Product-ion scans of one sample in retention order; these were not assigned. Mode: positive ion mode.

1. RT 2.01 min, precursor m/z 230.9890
56.9643 999
74.9749 57
79.0539 38
83.0848 37
84.9589 251
91.0538 42
98.9745 98
115.0057 153
116.9850 70
124.9902 158
125.9903 65
133.0164 85
134.9955 106
143.0005 367
144.9797 139
147.0131 61
157.0340 53
158.9955 100
160.9945 65
161.0112 284
161.0275 55
162.9905 236
168.0010 71
169.9982 89
177.0058 88
181.0018 55
186.9913 58
205.0015 60

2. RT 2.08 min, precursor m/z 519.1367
73.0460 176
91.0564 225
149.0438 179
167.0541 428
225.0419 57
239.0934 90
281.0502 104
283.0294 72
299.0602 999
344.9748 234
359.0273 79
415.0357 57

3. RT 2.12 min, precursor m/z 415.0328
73.0460 674
91.0564 968
295.1947 46
313.2034 202
326.9651 82
331.2137 103
344.9745 999
415.0346 235

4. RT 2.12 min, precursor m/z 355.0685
71.0286 34
72.0802 50
73.0461 745
74.0456 125
74.0497 85
91.0565 999
92.0561 161
253.0078 36
268.9751 76
269.9771 189
280.1003 33
285.0082 316
286.0085 721

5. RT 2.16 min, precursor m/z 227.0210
55.0539 245
56.9644 236
57.0693 238
67.0534 128
69.0690 124
70.0645 127
81.0693 126
84.0434 230
84.9588 114
97.1008 108
98.9743 97
107.0845 119
129.0688 115
157.1008 101
166.9450 188
167.0673 101
192.9799 116
209.0102 172
210.9900 318
211.0087 192
227.0199 999

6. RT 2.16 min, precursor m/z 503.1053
73.0463 288
91.0568 302
149.0442 317
167.0546 602
221.0824 48
239.0937 155
281.0506 113
283.0291 105
299.0601 999
344.9744 297
359.0274 101
415.0334 153

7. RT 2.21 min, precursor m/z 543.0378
169.0346 208
181.9861 30
199.0127 56
206.9849 49
217.0232 47
224.9921 218
243.0025 769
261.0130 487
288.9986 43
307.0083 181
322.0194 56
323.0032 53
325.0189 99
332.0037 434
350.0139 939
368.0243 157
375.0092 999
375.9928 76
393.0196 948

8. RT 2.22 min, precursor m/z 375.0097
56.9644 70
156.0074 64
169.0345 390
170.0377 83
181.9861 123
182.9885 44
199.0128 75
199.9962 74
201.0002 56
206.9828 65
207.9860 51
217.0241 72
218.0075 47
224.9923 228
225.9952 160
243.0025 999
244.0048 872
261.0131 764
262.0152 669
307.0091 47
308.0102 144
323.0214 52
324.0060 46
326.0210 94
333.0062 262
350.0157 70
351.0163 622
369.0269 112

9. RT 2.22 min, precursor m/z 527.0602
169.0348 32
191.0163 47
227.0250 44
245.0353 165
252.0201 102
270.0302 47
307.0268 31
309.0420 33
316.0265 76
334.0368 477
352.0475 172
359.0325 424
377.0425 999

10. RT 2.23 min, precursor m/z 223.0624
56.9644 999
74.9748 122
81.0692 34
83.9750 137
95.0849 37
128.9963 72
147.0065 32
153.9916 54
156.0072 156
172.0012 33
174.0176 94
181.9861 141
199.0125 32
199.9969 152
206.9816 81
209.0105 185
211.0081 55
215.0074 42
218.0072 210

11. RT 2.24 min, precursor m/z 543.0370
169.0346 337
170.0381 50
199.0120 47
199.9047 61
224.9922 240
225.9937 88
243.0025 704
244.0048 279
261.0129 431
262.0158 219
307.0092 122
308.0097 126
325.0202 87
326.0179 61
332.0039 255
333.0051 272
350.0146 442
351.0162 821
368.0251 112
369.0264 141
375.0099 531
376.0117 999
393.0193 454
394.0220 995

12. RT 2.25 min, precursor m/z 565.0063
56.0473 40
232.0290 47
271.9342 43
396.9901 188
414.9911 371
433.0002 294
439.9839 152
451.0081 63
457.9946 113
460.7881 55
475.3741 48
491.6915 47
565.0067 999

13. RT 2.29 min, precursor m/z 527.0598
98.9746 119
124.9900 178
140.0008 214
143.0005 351
161.0113 195
167.9958 333
186.0060 999
186.9901 139
204.0168 738
205.0006 187
222.0269 120
223.0108 142
224.9920 214
243.0023 779
246.0273 208
248.9907 124
261.0130 597
267.0010 145
272.0427 200
274.0219 170
285.0127 160
311.0286 322
313.0071 165
337.0074 152
355.0175 141
360.0230 183
378.0340 150
399.0074 342

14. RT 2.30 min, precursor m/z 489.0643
73.0464 37
91.0570 40
124.9903 53
140.0013 203
143.0010 99
158.0118 92
161.0115 59
167.0543 38
167.9962 261
186.0066 999
186.9905 55
204.0171 743
205.0013 90
222.0275 134
223.0115 52
228.0175 59
246.0274 229
248.9906 48
254.0325 76
264.0377 63
272.0430 203
274.0222 131
298.0228 42
298.9416 183
316.0318 71
360.0225 196
378.0339 112
418.9926 81

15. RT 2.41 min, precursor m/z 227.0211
55.0539 230
56.9642 365
57.0694 250
67.0534 154
69.0693 164
79.0535 129
83.0847 151
84.0432 102
84.9589 189
87.1026 97
97.1004 109
143.0840 141
149.8396 112
166.9449 159
180.9601 110
209.0106 222
210.9889 224
211.0084 172
227.0205 999

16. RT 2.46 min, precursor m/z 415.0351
73.0460 628
91.0565 878
295.1933 36
313.2039 145
326.9669 77
331.2139 93
344.9749 999
415.0352 202

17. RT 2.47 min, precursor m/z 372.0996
73.0461 686
74.0458 119
74.0499 58
78.0188 55
91.0566 999
92.0564 184
148.1187 53
269.9789 111
285.0089 260
286.0087 596
300.0608 94
356.0697 253

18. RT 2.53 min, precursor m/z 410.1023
57.0695 54
69.0694 48
69.8807 44
71.0849 46
142.0341 44
174.0128 194
179.1467 41
189.0504 92
194.2249 48
207.0603 999
225.0708 341
235.0564 69
253.0657 748
271.0761 553
271.1088 71
299.0710 517
317.0826 163
410.1005 75

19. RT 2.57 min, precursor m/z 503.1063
73.0462 282
91.0567 300
149.0439 309
167.0546 628
239.0937 175
281.0505 101
283.0289 79
299.0604 999
344.9750 332
359.0274 133
415.0351 146

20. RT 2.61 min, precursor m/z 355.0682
61.0098 37
73.0461 673
74.0456 121
74.0497 39
91.0565 999
92.0561 135
267.9993 41
268.9770 46
269.9769 151
285.0083 288
286.0087 638
304.0190 41

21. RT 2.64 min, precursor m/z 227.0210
55.0538 212
56.9644 230
57.0692 266
67.0533 110
69.0693 220
70.0645 127
81.0691 147
83.0846 132
84.0435 167
84.9587 125
95.0847 131
95.9449 89
97.0994 95
107.0846 125
116.0697 160
166.9444 170
209.0106 115
210.9891 293
211.0091 161
227.0203 999

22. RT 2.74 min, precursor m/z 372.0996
70.0672 55
73.0461 644
74.0457 108
91.0566 999
92.0557 138
199.8340 60
248.8233 54
268.9762 67
269.9775 147
285.0086 238
286.0091 649
300.0602 110
356.0703 171

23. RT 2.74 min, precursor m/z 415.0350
61.0100 37
73.0460 658
91.0564 859
313.2036 133
326.9652 71
331.2137 73
344.9254 32
344.9747 999
345.0229 37
415.0348 235

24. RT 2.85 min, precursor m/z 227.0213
55.0342 101
55.0537 286
56.9642 237
57.0694 300
69.0691 224
70.0645 250
81.0693 156
84.0434 143
84.0799 203
84.9593 123
95.0847 132
107.0843 143
116.0698 122
129.0680 140
131.8912 113
166.9453 166
180.9593 133
209.0103 139
210.9888 278
211.0083 203
217.8343 111
227.0201 999

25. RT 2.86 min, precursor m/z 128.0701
53.0381 80
54.0334 63
55.0174 36
55.0538 373
56.0490 62
57.0443 70
58.0646 32
65.0381 49
67.0411 138
68.0489 49
70.0645 780
71.0485 39
80.0487 94
82.0644 999
83.0722 50
84.0801 46
86.0593 60
100.0749 622
110.0592 108
128.0699 505

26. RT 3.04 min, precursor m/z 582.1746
194.0479 295
212.0582 121
220.0277 95
226.0439 43
238.0374 726
256.0479 631
356.0791 68
383.0901 34
401.1000 999
419.1098 42

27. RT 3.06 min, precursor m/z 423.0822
209.9910 46
226.9913 15
228.0012 45
253.9614 13
260.0188 223
278.0286 43
308.1104 11
316.0324 228
317.0399 66
334.0436 17
335.0417 19
377.0761 13
378.0619 16
405.0717 72
406.0557 17
423.0818 999

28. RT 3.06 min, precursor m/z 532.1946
194.0476 267
212.0581 118
220.0273 115
226.0440 91
238.0373 712
256.0480 627
301.8720 40
313.0052 35
351.1215 599
401.1006 999
419.1111 57

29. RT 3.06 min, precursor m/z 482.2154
176.0639 42
194.0475 257
206.0682 37
212.0580 101
220.0276 54
224.0781 42
238.0373 604
256.0476 535
306.1013 44
319.1530 33
351.1210 999
369.1346 54

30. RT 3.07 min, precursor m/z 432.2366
56.9643 68
73.0458 36
91.0565 215
92.0559 36
98.9830 109
160.0629 34
167.0538 59
176.0594 33
178.0734 77
188.0582 58
206.0684 78
207.0530 140
223.0958 30
224.0791 706
301.1433 86
302.1252 52
319.1524 999
333.1696 35
337.1628 199
360.0262 35
361.0255 38
362.0250 52

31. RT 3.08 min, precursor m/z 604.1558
136.0747 57
204.0624 138
218.9018 56
226.0434 111
260.0195 114
316.0314 105
317.0289 66
335.0384 293
353.0493 175
423.0801 999
441.0811 344
459.0904 451
477.0990 157
477.1747 73

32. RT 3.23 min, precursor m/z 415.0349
56.9642 71
73.0460 733
91.0564 999
110.9742 35
128.9844 52
168.9912 46
187.0011 146
188.0051 47
189.0421 33
205.0120 38
206.0681 60
207.0722 40
224.0788 63
225.0814 42
229.0112 39
241.0123 31
282.0789 128
283.0775 104
299.0883 31
300.0888 162
301.0882 225
326.9667 92
344.9746 998
415.0348 232

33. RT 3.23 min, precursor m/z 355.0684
71.9277 41
72.0805 41
73.0461 699
74.0456 135
74.0498 66
91.0565 999
92.0562 172
268.9771 77
269.9768 125
285.0085 187
286.0085 612

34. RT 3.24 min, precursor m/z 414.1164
56.9643 185
91.0565 69
98.9744 98
110.9744 202
128.9847 159
142.0528 75
160.0633 106
168.9909 266
170.0475 111
176.0638 66
187.0012 579
188.0217 157
188.0582 153
189.0056 78
189.0420 109
205.0118 229
206.0321 112
206.0686 445
223.0012 100
224.0790 384
229.0118 121
241.0115 184
260.0785 69
281.0792 246
282.0747 559
299.0896 352
300.0850 999
414.1168 145

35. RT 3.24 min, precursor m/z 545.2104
110.9747 54
128.9852 46
168.9911 88
176.0646 499
187.0014 177
188.0581 52
205.0125 64
206.0688 212
211.0016 64
223.0020 96
224.0795 106
229.0117 93
241.0116 217
259.0216 49
260.0797 91
272.0785 55
281.0797 243
282.0750 548
299.0898 360
300.0854 999
301.0311 86
319.0438 88
319.1523 86
395.0494 66
412.9798 46
414.1168 866
432.1270 284
460.2222 202

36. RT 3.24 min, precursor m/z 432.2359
56.9643 92
73.0466 62
86.0955 59
91.0565 114
98.9832 158
176.0641 72
188.0589 43
189.0422 56
190.0457 35
206.0688 259
207.0719 111
224.0790 203
225.0837 60
272.0491 41
298.6882 34
301.0857 37
301.1431 131
302.1459 181
310.0545 48
318.9648 51
319.0589 83
319.1524 505
320.1555 999
337.1637 52
338.1663 116
344.9746 64
363.0253 42
376.0720 39

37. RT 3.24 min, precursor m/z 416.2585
73.0460 212
86.0955 124
91.0564 353
172.0808 72
257.1696 74
275.1795 88
285.1650 295
285.1970 33
303.1751 999
320.9978 31
321.1855 48
344.9746 91
345.9752 247
346.9730 95

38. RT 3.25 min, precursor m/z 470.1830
70.9214 25
79.0005 29
86.0958 44
158.9265 37
204.9331 37
223.1591 28
226.0431 50
228.0210 34
246.0316 129
256.0171 62
262.0260 60
274.0271 326
280.0378 52
290.0214 92
292.0366 69
308.0324 63
346.0819 32
357.1013 220
375.1119 504
393.1223 280
429.1211 43
452.1278 31
454.3443 32
470.1855 999

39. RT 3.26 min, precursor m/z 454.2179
176.0645 50
258.0496 74
274.0426 90
321.0710 47
322.0295 52
323.1246 299
341.1342 999
359.1392 115
377.1439 97

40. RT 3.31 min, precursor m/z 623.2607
174.8674 31
176.0649 198
194.1387 35
231.0946 41
341.1351 221
357.1019 82
375.1115 125
415.0963 35
470.1833 320
488.1939 187
510.1813 67
538.1634 48
552.3760 35
623.2584 999

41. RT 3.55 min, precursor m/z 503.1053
73.0463 261
91.0567 333
149.0439 312
167.0544 686
239.0935 174
281.0500 114
283.0287 50
299.0598 999
326.9621 31
344.9738 307
359.0259 137
415.0338 161

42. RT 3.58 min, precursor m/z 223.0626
56.9643 79
67.0538 49
69.0695 40
73.0461 199
81.0692 44
84.9590 98
91.0566 168
93.0692 47
95.0848 41
107.0847 31
180.9596 52
191.0007 51
192.9638 39
207.0320 149
209.0105 999
223.0628 84

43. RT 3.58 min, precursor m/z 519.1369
73.0460 178
91.0565 238
149.0438 161
167.0541 397
223.0638 38
225.0413 65
239.0936 111
281.0506 119
283.0292 64
299.0603 999
344.9750 239
359.0278 112
415.0345 85

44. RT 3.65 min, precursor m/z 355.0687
57.0693 39
72.0803 48
73.0462 566
74.0456 126
74.0495 77
83.9638 34
91.0566 999
91.9116 31
92.0560 149
268.9768 62
269.9779 113
285.0078 243
286.0089 615
304.0190 45
320.9784 31

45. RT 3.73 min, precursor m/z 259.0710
53.9642 52
56.9644 111
57.0692 52
69.0697 76
81.0693 79
84.9592 56
95.0849 57
105.0690 105
112.0501 52
119.0847 126
133.1003 109
147.1154 79
163.9814 74
183.2097 46
190.9519 54
190.9877 103
199.9932 66
207.0001 109
223.7654 51
229.0004 85
259.0711 999

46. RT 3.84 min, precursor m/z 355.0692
61.0100 44
72.0801 60
73.0461 743
74.0456 128
74.0498 76
91.0566 999
92.0560 169
92.0614 55
157.1456 42
180.0855 47
267.9952 45
268.9767 91
269.9767 127
285.0082 295
286.0088 640
322.8020 41

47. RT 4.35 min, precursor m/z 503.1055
73.0462 447
91.0565 399
149.0440 459
150.0450 148
167.0545 769
168.0553 310
239.0930 129
240.0941 84
266.7666 50
280.8683 47
281.0504 111
282.0509 117
284.0263 73
299.0604 767
300.0612 999
344.9761 209
345.9752 389
359.0272 73
360.0269 169
416.0349 193
432.1886 65

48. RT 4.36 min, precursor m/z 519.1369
73.0460 225
91.0564 220
149.0436 197
167.0543 460
223.0618 48
225.0413 71
239.0934 107
281.0505 101
283.0294 96
299.0603 999
344.9752 213
359.0265 94
415.0356 109

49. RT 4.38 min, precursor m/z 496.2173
228.0642 465
246.0750 136
252.0760 64
270.0861 83
271.0953 194
289.1054 197
337.1165 82
367.1678 64
380.1985 131
395.1606 53
409.1903 61
424.1857 999
431.7272 51
436.1870 138
449.1821 76
454.1956 430
466.2066 720
478.2064 66
496.2185 224

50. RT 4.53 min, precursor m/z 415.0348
73.0460 632
84.0800 33
91.0564 931
110.0703 31
129.1010 87
313.2034 173
326.9651 69
331.2130 100
344.9745 999
415.0348 244

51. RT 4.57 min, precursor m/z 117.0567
56.9643 916
84.9589 999
90.0456 63
102.9694 132
117.0564 170

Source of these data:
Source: Homo sapiens
MS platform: Orbitrap Fusion Lumos
Study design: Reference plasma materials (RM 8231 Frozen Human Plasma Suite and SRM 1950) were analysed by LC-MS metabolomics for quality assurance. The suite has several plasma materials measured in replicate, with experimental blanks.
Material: plasma (NIST RM 8231 suite)
Method: C18 HSS T3, positive mode
Extract: cold ethanol protein precipitation
Group: suite 3 material A
Project: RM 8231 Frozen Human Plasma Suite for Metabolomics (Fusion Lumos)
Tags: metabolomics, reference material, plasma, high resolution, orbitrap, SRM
